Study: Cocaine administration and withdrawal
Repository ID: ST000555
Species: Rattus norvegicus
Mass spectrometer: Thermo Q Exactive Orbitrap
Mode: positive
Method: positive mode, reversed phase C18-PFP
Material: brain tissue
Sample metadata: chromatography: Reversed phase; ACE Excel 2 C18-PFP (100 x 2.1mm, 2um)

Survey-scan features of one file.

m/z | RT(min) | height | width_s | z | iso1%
246.1 | 2.90 | 8.0e6 | 2 | 1 | 10
818.5 | 2.90 | 2.4e6 | 2 | - | -
878.3 | 2.90 | 2.4e5 | 2 | - | -
817.7 | 2.90 | 2.0e5 | 2 | - | -
488.6 | 2.90 | 1.9e5 | 2 | 1 | 39
655.0 | 2.91 | 1.1e6 | 3 | - | -
545.9 | 2.91 | 2.5e5 | 3 | - | -
866.4 | 2.91 | 1.4e5 | 2 | - | -
642.0 | 2.92 | 2.4e5 | 3 | - | -
197.1 | 2.92 | 2.1e5 | 2 | - | -
567.1 | 2.92 | 1.3e5 | 3 | 1 | 23
196.0 | 2.92 | 3.2e5 | 3 | - | -
648.8 | 2.93 | 1.6e5 | 3 | - | -
702.4 | 2.94 | 3.0e6 | 2 | - | -
877.6 | 2.94 | 2.1e6 | 2 | - | -
585.5 | 2.94 | 6.1e5 | 2 | - | -
432.3 | 2.94 | 3.6e5 | 2 | 1 | 19
598.9 | 2.94 | 2.5e5 | 2 | - | -
648.3 | 2.94 | 2.2e5 | 3 | - | -
798.9 | 2.94 | 1.1e6 | 3 | - | -
479.8 | 2.94 | 3.8e5 | 3 | 1 | 9
876.8 | 2.94 | 1.8e5 | 4 | - | -
734.8 | 2.94 | 1.8e5 | 2 | - | -
599.6 | 2.95 | 2.4e6 | 3 | - | -
612.5 | 2.95 | 2.0e5 | 2 | 1 | 58
798.4 | 2.96 | 2.4e5 | 1 | - | -
638.5 | 2.96 | 4.9e5 | 3 | - | -
724.1 | 2.96 | 2.0e5 | 3 | - | -
511.1 | 2.96 | 1.9e5 | 3 | 1 | 13
850.9 | 2.96 | 1.7e5 | 3 | - | -
850.6 | 2.97 | 1.3e5 | 5 | - | -
546.4 | 2.98 | 2.4e5 | 4 | - | -
910.1 | 2.98 | 2.2e5 | 4 | 1 | 22
682.9 | 2.98 | 6.5e5 | 3 | - | -
909.7 | 2.98 | 1.9e5 | 2 | 1 | 65
596.1 | 2.99 | 3.2e6 | 3 | - | -
708.8 | 2.99 | 2.7e5 | 2 | - | -
609.2 | 2.99 | 1.4e5 | 3 | - | -
787.1 | 2.99 | 1.4e5 | 4 | 1 | 42
794.3 | 3.00 | 1.7e6 | 3 | - | -
595.5 | 3.00 | 7.3e5 | 3 | - | -
477.0 | 3.00 | 4.6e5 | 4 | - | -
786.5 | 3.00 | 2.7e5 | 3 | - | -
793.5 | 3.00 | 2.6e5 | 3 | - | -
214.1 | 3.00 | 2.3e5 | 2 | 1 | 25
813.4 | 3.00 | 1.3e5 | 2 | - | -
679.0 | 3.00 | 3.7e5 | 3 | - | -
590.3 | 3.00 | 2.6e5 | 2 | - | -
905.7 | 3.01 | 1.4e5 | 4 | 1 | 35
679.4 | 3.02 | 8.6e5 | 3 | 1 | 7
543.7 | 3.02 | 4.5e5 | 2 | 1 | 5
558.2 | 3.02 | 3.2e5 | 3 | - | -
743.6 | 3.02 | 2.2e5 | 3 | 1 | 60
744.1 | 3.02 | 3.6e5 | 4 | - | -
754.3 | 3.02 | 2.2e5 | 3 | 1 | 19
905.1 | 3.02 | 2.0e5 | 3 | - | -
958.8 | 3.02 | 1.6e5 | 2 | - | -
767.6 | 3.04 | 6.9e5 | 3 | 1 | 12
959.3 | 3.04 | 3.9e5 | 2 | - | -
639.7 | 3.04 | 2.7e5 | 3 | - | -
641.5 | 3.04 | 1.5e5 | 4 | - | -
771.0 | 3.05 | 1.1e6 | 2 | - | -
981.3 | 3.05 | 1.4e5 | 3 | - | -
736.0 | 3.06 | 3.6e5 | 3 | - | -
736.6 | 3.06 | 2.2e5 | 3 | - | -
616.8 | 3.06 | 1.7e5 | 3 | - | -
736.3 | 3.06 | 6.2e5 | 2 | - | -
476.3 | 3.06 | 3.5e5 | 2 | - | -
589.1 | 3.06 | 2.5e5 | 3 | - | -
591.8 | 3.06 | 2.0e5 | 2 | - | -
651.0 | 3.08 | 1.7e5 | 2 | - | -
761.5 | 3.09 | 1.8e6 | 2 | - | -
609.4 | 3.09 | 8.1e5 | 2 | - | -
813.7 | 3.09 | 6.8e5 | 2 | 1 | 43
753.4 | 3.09 | 1.8e5 | 2 | - | -
160.2 | 3.09 | 3.4e5 | 2 | 1 | 19
760.8 | 3.09 | 2.5e5 | 1 | - | -
813.0 | 3.09 | 2.4e5 | 2 | - | -
376.1 | 3.09 | 1.7e5 | 2 | 1 | 20
139.2 | 3.10 | 5.2e5 | 3 | 1 | 9
732.7 | 3.10 | 4.9e5 | 3 | 1 | 16
95.9 | 3.10 | 3.3e5 | 6 | - | -
586.3 | 3.10 | 2.5e5 | 3 | 1 | 22
828.9 | 3.10 | 1.4e5 | 3 | 1 | 43
171.0 | 3.10 | 1.3e5 | 3 | - | -
234.1 | 3.10 | 2.9e6 | 2 | 1 | 11
822.5 | 3.10 | 2.8e5 | 3 | 1 | 47
449.7 | 3.10 | 2.7e5 | 2 | - | -
976.4 | 3.10 | 2.4e5 | 3 | - | -
239.2 | 3.10 | 2.2e5 | 3 | 1 | 11
663.0 | 3.10 | 2.0e5 | 3 | - | -
785.6 | 3.10 | 1.7e5 | 3 | 1 | 52
217.2 | 3.11 | 1.9e6 | 2 | 1 | 11
757.4 | 3.11 | 8.9e5 | 3 | - | -
811.2 | 3.11 | 7.6e5 | 2 | - | -
822.9 | 3.11 | 3.3e5 | 3 | - | -
649.4 | 3.11 | 2.9e5 | 2 | - | -
732.2 | 3.11 | 2.2e5 | 3 | - | -
727.3 | 3.11 | 1.4e5 | 2 | 1 | 31
454.9 | 3.11 | 1.4e5 | 2 | - | -
